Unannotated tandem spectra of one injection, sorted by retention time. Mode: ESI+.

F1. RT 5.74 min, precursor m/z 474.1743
m/z 99.057 [36], 146.061 [38], 154.071 [43], 155.025 [67], 165.012 [81], 184.032 [50], 236.202 [45], 238.021 [50], 238.045 [39], 329.111 [40], 400.193 [36], 428.177 [59], 440.235 [99], 442.197 [52], 443.201 [55], 444.190 [100], 471.259 [44], 472.270 [66].

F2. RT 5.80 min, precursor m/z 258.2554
m/z 110.101 [20], 128.068 [21], 147.119 [18], 151.077 [22], 156.138 [29], 170.014 [18], 178.993 [28], 179.966 [19], 207.180 [18], 214.916 [23], 216.054 [19], 219.099 [19], 229.146 [17], 252.724 [23], 255.058 [18], 256.165 [18], 256.263 [20], 256.300 [100].

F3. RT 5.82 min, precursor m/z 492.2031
m/z 48.042 [15], 109.067 [15], 119.049 [15], 135.049 [19], 183.019 [30], 204.081 [15], 215.105 [15], 240.040 [26], 339.967 [16], 365.046 [16], 397.859 [17], 430.155 [17], 449.454 [15], 449.834 [17], 458.184 [16], 460.293 [15], 489.260 [19], 490.274 [100].

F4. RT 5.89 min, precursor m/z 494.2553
m/z 111.044 [11], 148.057 [11], 180.000 [11], 240.040 [23], 288.921 [23], 362.932 [15], 398.960 [12], 413.138 [12], 424.238 [13], 429.107 [12], 429.693 [17], 432.230 [20], 442.197 [11], 443.744 [12], 451.228 [13], 484.826 [12], 491.999 [11], 492.248 [100].

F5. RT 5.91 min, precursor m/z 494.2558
m/z 164.071 [11], 186.028 [11], 191.102 [11], 198.029 [12], 223.028 [11], 250.115 [11], 329.804 [11], 337.188 [12], 341.245 [13], 344.288 [14], 369.141 [11], 387.086 [11], 403.724 [14], 471.145 [11], 491.236 [17], 491.284 [18], 491.734 [12], 492.244 [100].

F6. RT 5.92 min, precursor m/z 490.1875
m/z 142.985 [52], 144.139 [63], 178.886 [50], 198.036 [59], 347.152 [73], 369.145 [49], 383.158 [100], 406.184 [62], 419.180 [75], 424.189 [54], 428.289 [51], 442.206 [50], 442.797 [52], 458.198 [57], 462.101 [51], 487.299 [53], 488.211 [59], 488.254 [57].

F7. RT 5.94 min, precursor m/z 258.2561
m/z 72.993 [20], 139.112 [15], 161.133 [16], 162.140 [15], 181.968 [17], 189.165 [15], 191.173 [15], 193.912 [15], 207.177 [21], 215.202 [15], 220.935 [16], 222.096 [18], 230.960 [22], 250.131 [20], 251.060 [19], 256.139 [15], 256.264 [30], 256.299 [100].

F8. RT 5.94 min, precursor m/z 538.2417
m/z 130.005 [45], 165.095 [44], 166.052 [45], 185.047 [41], 187.864 [43], 262.978 [49], 296.069 [41], 345.378 [48], 414.846 [44], 438.182 [46], 457.748 [44], 480.483 [84], 489.504 [100], 494.207 [66], 496.222 [42], 498.481 [45], 510.001 [42], 528.492 [41].

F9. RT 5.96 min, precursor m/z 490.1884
m/z 226.156 [60], 234.013 [57], 235.122 [56], 240.039 [64], 252.310 [66], 282.200 [62], 340.224 [62], 350.154 [64], 365.155 [77], 366.142 [59], 383.152 [74], 396.265 [59], 424.182 [96], 442.184 [97], 443.196 [81], 456.291 [100], 458.191 [78], 488.260 [83].

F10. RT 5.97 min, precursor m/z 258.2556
m/z 80.903 [11], 107.088 [11], 135.102 [13], 161.138 [15], 186.995 [11], 189.167 [19], 197.025 [12], 198.896 [12], 201.181 [11], 224.193 [13], 224.910 [11], 237.109 [13], 256.267 [26], 256.298 [100].

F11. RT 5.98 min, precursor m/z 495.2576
m/z 133.028 [5], 181.008 [5], 184.046 [5], 214.070 [5], 238.072 [6], 242.040 [10], 256.905 [5], 266.075 [5], 275.155 [11], 295.114 [5], 328.262 [5], 384.194 [5], 424.901 [5], 459.222 [5], 467.218 [5], 492.233 [100], 493.233 [69], 493.288 [11].

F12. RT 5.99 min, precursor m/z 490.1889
m/z 490.234 [100].

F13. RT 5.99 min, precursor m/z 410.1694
m/z 96.984 [63], 133.093 [49], 151.038 [41], 154.044 [49], 186.946 [48], 218.134 [43], 251.158 [46], 263.045 [41], 301.880 [61], 322.895 [52], 330.118 [59], 360.223 [46], 368.896 [53], 371.164 [100], 378.217 [51], 380.389 [51], 407.723 [47], 408.227 [45].

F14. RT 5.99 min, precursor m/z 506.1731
m/z 146.011 [69], 195.025 [55], 222.039 [61], 252.010 [73], 288.929 [74], 388.846 [56], 392.247 [58], 423.913 [58], 423.966 [78], 434.296 [60], 439.156 [56], 445.157 [64], 459.679 [56], 462.858 [63], 478.228 [56], 489.310 [56], 489.768 [75], 504.249 [100].

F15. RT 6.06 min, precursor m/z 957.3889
m/z 490.233 [100], 491.238 [27], 492.230 [31], 493.233 [8].

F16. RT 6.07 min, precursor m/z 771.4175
m/z 155.968 [70], 158.965 [65], 185.043 [60], 226.952 [75], 243.932 [60], 362.920 [65], 365.190 [62], 371.163 [73], 431.914 [62], 434.009 [68], 441.884 [100], 487.238 [75], 493.230 [68], 512.934 [76], 608.180 [78], 714.822 [70], 737.412 [63], 745.154 [68].

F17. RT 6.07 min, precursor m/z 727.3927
m/z 216.031 [61], 231.067 [74], 232.050 [80], 317.205 [74], 320.888 [67], 380.214 [59], 471.260 [66], 483.757 [72], 488.731 [62], 490.230 [69], 494.725 [59], 509.205 [74], 552.293 [62], 583.175 [72], 641.342 [100], 692.615 [64], 706.335 [61], 710.376 [62].

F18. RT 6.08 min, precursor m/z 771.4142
m/z 194.938 [89], 226.950 [91], 288.918 [82], 445.975 [74], 480.170 [79], 489.018 [74], 541.246 [82], 544.190 [81], 551.909 [81], 649.237 [84], 678.284 [100], 683.423 [97], 683.782 [100], 696.805 [77], 720.375 [70], 748.775 [95], 767.546 [79], 768.455 [75].

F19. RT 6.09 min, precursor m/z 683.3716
m/z 260.135 [70], 284.205 [81], 298.170 [91], 300.108 [67], 300.180 [78], 450.656 [79], 471.212 [76], 504.174 [70], 538.740 [66], 545.119 [70], 552.400 [87], 560.860 [64], 604.363 [72], 607.272 [63], 636.148 [100], 639.237 [87], 650.246 [60], 681.707 [72].

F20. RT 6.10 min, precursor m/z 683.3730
m/z 135.050 [69], 136.079 [72], 158.974 [89], 213.168 [79], 226.956 [61], 229.100 [65], 240.000 [74], 262.931 [72], 342.799 [63], 456.320 [64], 544.551 [100], 548.840 [63], 598.315 [65], 609.150 [67], 614.308 [63], 634.740 [67], 636.176 [85], 676.256 [64].

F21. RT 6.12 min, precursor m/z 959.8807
m/z 219.121 [10], 357.153 [7], 371.155 [9], 394.815 [7], 402.938 [8], 490.065 [7], 490.230 [100], 490.811 [7], 491.237 [36], 492.229 [48], 494.242 [7], 496.202 [7], 506.221 [7], 509.787 [7], 559.328 [6], 667.220 [6], 810.098 [7], 899.797 [8].

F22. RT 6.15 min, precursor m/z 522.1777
m/z 135.002 [43], 190.087 [43], 218.056 [42], 248.166 [42], 307.166 [42], 318.144 [48], 363.669 [42], 372.150 [42], 375.254 [40], 415.695 [40], 454.863 [40], 456.162 [40], 457.736 [40], 479.227 [41], 498.490 [53], 505.303 [49], 520.229 [58], 520.286 [100].

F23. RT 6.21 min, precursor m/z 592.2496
m/z 126.064 [42], 155.072 [39], 161.822 [45], 199.092 [41], 237.052 [42], 255.047 [43], 278.210 [45], 279.212 [100], 337.065 [43], 381.190 [43], 386.223 [41], 406.212 [51], 442.260 [81], 461.251 [39], 478.231 [63], 503.007 [39], 590.328 [55], 590.422 [82].

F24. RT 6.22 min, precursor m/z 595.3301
m/z 243.114 [30], 266.015 [28], 300.126 [28], 318.129 [46], 370.239 [35], 408.205 [27], 442.254 [100], 443.256 [44], 448.186 [75], 449.194 [35], 477.219 [47], 478.230 [87], 479.227 [36], 509.273 [37], 550.295 [37], 562.286 [31], 592.301 [95], 593.303 [51].

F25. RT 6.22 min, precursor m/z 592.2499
m/z 146.118 [25], 262.186 [38], 278.209 [58], 279.200 [30], 299.136 [25], 318.132 [51], 384.219 [40], 420.194 [37], 442.264 [100], 476.217 [36], 477.214 [40], 478.235 [61], 480.227 [73], 492.252 [28], 556.320 [25], 573.403 [28], 590.326 [45], 590.425 [48].

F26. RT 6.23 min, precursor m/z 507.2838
m/z 155.071 [59], 157.066 [70], 207.185 [58], 208.128 [59], 220.945 [74], 243.124 [62], 271.918 [62], 294.931 [58], 388.223 [78], 398.663 [60], 421.212 [92], 442.497 [73], 466.170 [60], 477.312 [59], 485.222 [67], 504.332 [100], 505.272 [60], 505.348 [81].

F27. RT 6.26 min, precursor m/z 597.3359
m/z 268.012 [8], 312.167 [8], 318.131 [11], 336.068 [7], 370.232 [9], 383.237 [6], 385.226 [7], 442.252 [16], 443.261 [8], 450.183 [8], 458.241 [10], 477.205 [8], 478.226 [8], 480.228 [14], 481.232 [12], 594.298 [42], 595.307 [20], 595.380 [100].

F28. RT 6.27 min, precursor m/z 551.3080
m/z 127.038 [100], 162.061 [66], 195.040 [43], 218.073 [59], 252.091 [43], 267.806 [59], 272.164 [49], 288.920 [42], 341.224 [43], 368.224 [98], 386.227 [45], 465.241 [58], 467.249 [44], 471.219 [43], 528.095 [46], 538.517 [61], 548.164 [50], 549.236 [43].

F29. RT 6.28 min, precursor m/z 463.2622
m/z 127.040 [90], 144.079 [73], 151.113 [75], 192.073 [100], 194.052 [85], 196.067 [94], 199.099 [94], 215.031 [75], 226.891 [73], 297.105 [75], 332.064 [100], 338.187 [75], 354.949 [92], 363.893 [87], 404.905 [83], 428.276 [75], 459.164 [75], 461.251 [92].

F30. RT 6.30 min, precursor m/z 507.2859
m/z 107.058 [67], 155.069 [79], 171.059 [76], 183.023 [73], 200.106 [63], 220.933 [64], 240.095 [69], 253.109 [71], 253.996 [76], 254.952 [81], 261.101 [63], 288.929 [73], 289.350 [66], 312.195 [74], 371.156 [63], 421.229 [100], 440.214 [66], 505.255 [94].

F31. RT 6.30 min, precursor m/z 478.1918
m/z 131.086 [46], 215.928 [52], 222.070 [47], 222.100 [45], 239.230 [47], 240.984 [46], 245.799 [47], 319.071 [44], 345.209 [55], 392.158 [43], 413.965 [45], 420.178 [50], 434.256 [45], 435.264 [52], 439.025 [70], 448.267 [44], 475.826 [51], 476.213 [100].

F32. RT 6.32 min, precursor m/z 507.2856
m/z 155.067 [58], 171.068 [42], 200.106 [38], 224.058 [37], 243.120 [41], 260.192 [37], 278.155 [45], 380.189 [39], 381.189 [69], 383.849 [39], 389.683 [50], 421.213 [100], 422.223 [52], 425.912 [37], 452.464 [41], 498.985 [42], 504.254 [74], 505.341 [42].

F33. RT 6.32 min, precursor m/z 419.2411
m/z 107.964 [62], 135.053 [58], 142.063 [63], 155.064 [54], 188.925 [69], 200.089 [56], 206.938 [76], 220.936 [69], 259.057 [58], 293.140 [100], 299.315 [63], 323.257 [55], 331.180 [58], 350.897 [70], 352.931 [80], 353.178 [56], 368.913 [80], 388.031 [66].

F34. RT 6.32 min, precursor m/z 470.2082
m/z 149.060 [15], 171.029 [11], 177.054 [45], 187.036 [16], 194.078 [11], 212.048 [10], 213.033 [37], 214.036 [12], 215.028 [22], 230.060 [42], 427.272 [11], 436.226 [100], 437.228 [31], 438.219 [30], 439.225 [23], 467.232 [12], 468.255 [22], 468.570 [11].

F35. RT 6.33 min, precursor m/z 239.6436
m/z 123.081 [39], 133.087 [31], 140.146 [32], 162.976 [38], 169.052 [31], 171.104 [32], 175.872 [29], 180.956 [39], 181.093 [43], 197.023 [38], 203.112 [39], 204.118 [44], 210.186 [46], 218.134 [100], 224.127 [36], 225.149 [47].

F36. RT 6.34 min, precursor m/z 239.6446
m/z 107.061 [22], 121.065 [19], 128.951 [21], 129.057 [21], 162.978 [21], 165.103 [41], 175.057 [18], 195.911 [24], 197.021 [24], 203.107 [21], 204.122 [20], 211.130 [21], 218.138 [96], 219.979 [18], 225.144 [100], 227.131 [23], 237.120 [18], 237.142 [18].

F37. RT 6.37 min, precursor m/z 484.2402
m/z 136.075 [12], 137.062 [11], 147.038 [6], 164.071 [12], 183.021 [10], 192.067 [5], 201.031 [7], 202.040 [7], 218.058 [14], 220.053 [6], 398.268 [10], 419.175 [9], 452.256 [100], 453.260 [31], 454.250 [56], 455.254 [19], 481.225 [9], 482.233 [12].

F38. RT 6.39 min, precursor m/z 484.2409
m/z 109.106 [7], 136.079 [7], 143.029 [9], 150.095 [7], 164.070 [17], 165.055 [8], 184.032 [9], 200.048 [13], 201.033 [9], 218.058 [19], 220.054 [11], 398.272 [9], 434.246 [11], 452.257 [100], 453.259 [41], 454.255 [35], 455.254 [23], 481.333 [8].

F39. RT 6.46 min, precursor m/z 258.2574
m/z 91.055 [93], 98.967 [98], 109.098 [74], 144.088 [69], 155.183 [81], 167.053 [66], 170.008 [93], 178.986 [74], 179.117 [90], 207.173 [69], 207.976 [66], 215.939 [79], 215.963 [88], 215.992 [69], 228.771 [78], 230.110 [69], 256.268 [100], 256.301 [66].

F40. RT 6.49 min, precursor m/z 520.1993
m/z 180.061 [55], 288.921 [51], 309.077 [62], 327.230 [55], 382.668 [52], 389.091 [56], 390.953 [65], 421.885 [51], 424.279 [59], 427.244 [60], 441.715 [59], 448.185 [58], 470.874 [59], 498.491 [55], 507.480 [59], 517.364 [91], 518.270 [90], 518.364 [100].

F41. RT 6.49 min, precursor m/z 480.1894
m/z 181.903 [10], 183.080 [11], 227.053 [9], 239.180 [10], 246.120 [9], 331.296 [9], 353.155 [10], 389.204 [9], 405.218 [9], 420.194 [9], 421.174 [9], 434.260 [15], 435.293 [9], 452.253 [17], 476.092 [9], 477.904 [12], 478.234 [100], 478.318 [81].

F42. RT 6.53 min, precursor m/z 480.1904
m/z 139.041 [8], 150.061 [6], 165.061 [6], 166.045 [8], 169.037 [6], 207.139 [7], 230.086 [7], 244.083 [7], 286.144 [7], 329.214 [7], 339.995 [6], 391.076 [7], 407.155 [7], 420.277 [7], 450.246 [6], 452.244 [8], 478.234 [100], 478.320 [50].

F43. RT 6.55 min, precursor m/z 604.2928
m/z 266.074 [16], 288.093 [14], 317.116 [15], 332.236 [42], 333.240 [28], 351.145 [16], 446.248 [100], 447.252 [20], 478.248 [20], 487.254 [40], 488.259 [45], 489.262 [28], 504.254 [35], 505.260 [31], 506.270 [53], 601.552 [24], 602.060 [16], 602.550 [20].

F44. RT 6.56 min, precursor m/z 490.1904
m/z 162.053 [78], 234.188 [85], 259.122 [82], 286.205 [77], 288.918 [82], 303.073 [82], 319.399 [82], 332.965 [100], 362.172 [80], 374.916 [93], 388.224 [88], 391.391 [100], 402.176 [80], 406.161 [73], 424.198 [80], 438.268 [72], 455.244 [73], 488.276 [98].

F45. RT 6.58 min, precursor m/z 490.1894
m/z 123.143 [84], 169.063 [63], 186.068 [63], 218.118 [61], 226.158 [64], 235.090 [61], 255.054 [68], 288.928 [67], 372.677 [68], 391.187 [75], 401.167 [100], 401.227 [72], 419.180 [62], 437.190 [62], 441.014 [64], 456.262 [61], 487.363 [91], 488.251 [76].

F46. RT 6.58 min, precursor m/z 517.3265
m/z 133.104 [89], 159.012 [68], 184.024 [74], 200.044 [67], 249.177 [68], 279.126 [81], 279.199 [68], 310.206 [68], 336.924 [82], 351.192 [89], 408.663 [93], 408.848 [79], 441.327 [75], 478.793 [81], 497.468 [79], 498.492 [91], 502.014 [100], 515.284 [70].

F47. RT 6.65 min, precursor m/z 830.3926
m/z 158.965 [56], 203.121 [59], 224.110 [63], 226.949 [71], 383.234 [59], 408.229 [61], 424.896 [83], 430.926 [59], 452.214 [88], 647.363 [71], 651.331 [82], 708.369 [57], 713.388 [100], 714.392 [67], 731.392 [67], 732.387 [74], 753.427 [66], 784.987 [57].

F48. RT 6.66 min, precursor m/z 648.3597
m/z 249.108 [40], 278.166 [40], 296.185 [59], 297.189 [67], 314.659 [37], 327.941 [35], 331.971 [38], 363.283 [39], 393.233 [100], 395.184 [38], 431.199 [37], 451.163 [42], 489.172 [40], 513.777 [45], 547.305 [38], 577.800 [35], 594.332 [35], 610.016 [37].

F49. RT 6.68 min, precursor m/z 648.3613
m/z 138.054 [77], 256.187 [26], 278.174 [27], 279.010 [31], 293.172 [25], 296.184 [87], 298.190 [26], 380.912 [29], 393.234 [100], 394.240 [65], 396.254 [25], 400.263 [29], 600.900 [31], 605.259 [30], 610.783 [25], 625.392 [25], 645.344 [27], 646.351 [39].

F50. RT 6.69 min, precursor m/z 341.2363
m/z 111.082 [57], 118.089 [53], 133.063 [58], 206.905 [38], 207.102 [100], 215.029 [45], 220.012 [47], 237.924 [47], 265.993 [45], 285.959 [38], 293.127 [59], 299.139 [48], 313.171 [41], 315.895 [43], 327.689 [47], 339.326 [36].

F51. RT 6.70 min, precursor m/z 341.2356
m/z 96.104 [47], 101.099 [37], 133.065 [41], 175.150 [34], 199.040 [48], 207.102 [100], 217.123 [42], 218.107 [44], 232.001 [39], 237.268 [40], 254.911 [36], 283.167 [50], 290.174 [49], 291.094 [42], 310.907 [38], 311.128 [39], 318.025 [52], 339.249 [41].

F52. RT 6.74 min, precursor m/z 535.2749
m/z 95.095 [71], 132.985 [67], 141.052 [63], 169.041 [67], 180.064 [100], 207.180 [85], 215.970 [61], 227.126 [67], 242.117 [64], 246.114 [63], 254.144 [63], 264.930 [63], 268.078 [76], 271.152 [63], 372.935 [68], 414.838 [82], 422.222 [82], 462.528 [64].

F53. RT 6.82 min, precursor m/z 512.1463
m/z 157.052 [95], 158.965 [79], 192.025 [97], 200.034 [76], 234.149 [84], 236.237 [70], 256.076 [70], 271.264 [71], 310.908 [73], 325.345 [81], 368.112 [86], 374.779 [95], 384.245 [73], 417.855 [76], 486.655 [76], 509.197 [75], 509.651 [100], 509.822 [83].

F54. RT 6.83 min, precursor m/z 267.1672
m/z 109.061 [47], 125.095 [63], 128.950 [49], 150.054 [58], 155.105 [100], 156.143 [47], 176.967 [48], 194.134 [72], 223.129 [59], 249.075 [59], 251.111 [56], 251.158 [46], 265.254 [46].

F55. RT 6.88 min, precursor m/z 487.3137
m/z 111.118 [55], 169.043 [66], 172.044 [78], 185.990 [57], 226.950 [75], 240.862 [100], 288.916 [57], 346.785 [60], 392.118 [60], 402.817 [95], 406.496 [69], 408.870 [83], 418.897 [66], 432.271 [58], 454.229 [83], 456.268 [60], 458.179 [58], 483.168 [62].

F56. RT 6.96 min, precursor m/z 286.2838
m/z 50.924 [13], 128.149 [12], 136.894 [11], 140.121 [13], 146.103 [10], 159.116 [11], 175.111 [11], 182.861 [13], 189.003 [10], 199.210 [11], 209.251 [12], 214.177 [14], 220.928 [15], 231.051 [12], 241.128 [13], 255.119 [17], 258.128 [11], 284.334 [100].

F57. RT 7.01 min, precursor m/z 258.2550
m/z 111.114 [62], 131.105 [84], 140.130 [56], 140.913 [60], 142.014 [86], 165.003 [71], 165.161 [64], 183.132 [100], 189.160 [64], 192.933 [60], 205.132 [62], 207.169 [64], 216.969 [70], 224.197 [71], 234.037 [56], 238.192 [78], 240.270 [59], 256.299 [56].

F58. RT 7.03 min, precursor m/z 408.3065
m/z 138.088 [58], 161.014 [49], 168.066 [68], 279.197 [62], 295.135 [64], 313.958 [56], 324.208 [63], 339.223 [90], 341.263 [60], 345.138 [71], 360.895 [63], 399.739 [55], 405.262 [100], 406.179 [51], 406.217 [100], 406.256 [86], 406.331 [58], 406.720 [66].

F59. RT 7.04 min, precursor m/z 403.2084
m/z 122.060 [63], 162.056 [82], 185.166 [100], 200.950 [67], 232.099 [84], 250.106 [77], 263.863 [61], 284.260 [61], 303.137 [79], 305.173 [61], 317.111 [75], 360.079 [75], 362.887 [81], 363.199 [77], 369.118 [84], 373.801 [70], 401.247 [60].

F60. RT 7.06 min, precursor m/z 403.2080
m/z 95.087 [100], 107.049 [98], 176.071 [88], 245.059 [82], 272.899 [71], 307.863 [77], 332.164 [69], 342.212 [78], 380.707 [86], 384.335 [71], 401.276 [78].

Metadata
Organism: Cyanobacteria
Instrument: maXis
Preparation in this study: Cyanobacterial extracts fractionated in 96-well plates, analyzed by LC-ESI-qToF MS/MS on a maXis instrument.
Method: LC-ESI-qToF MS/MS, maXis
Title: Cyanobacteria
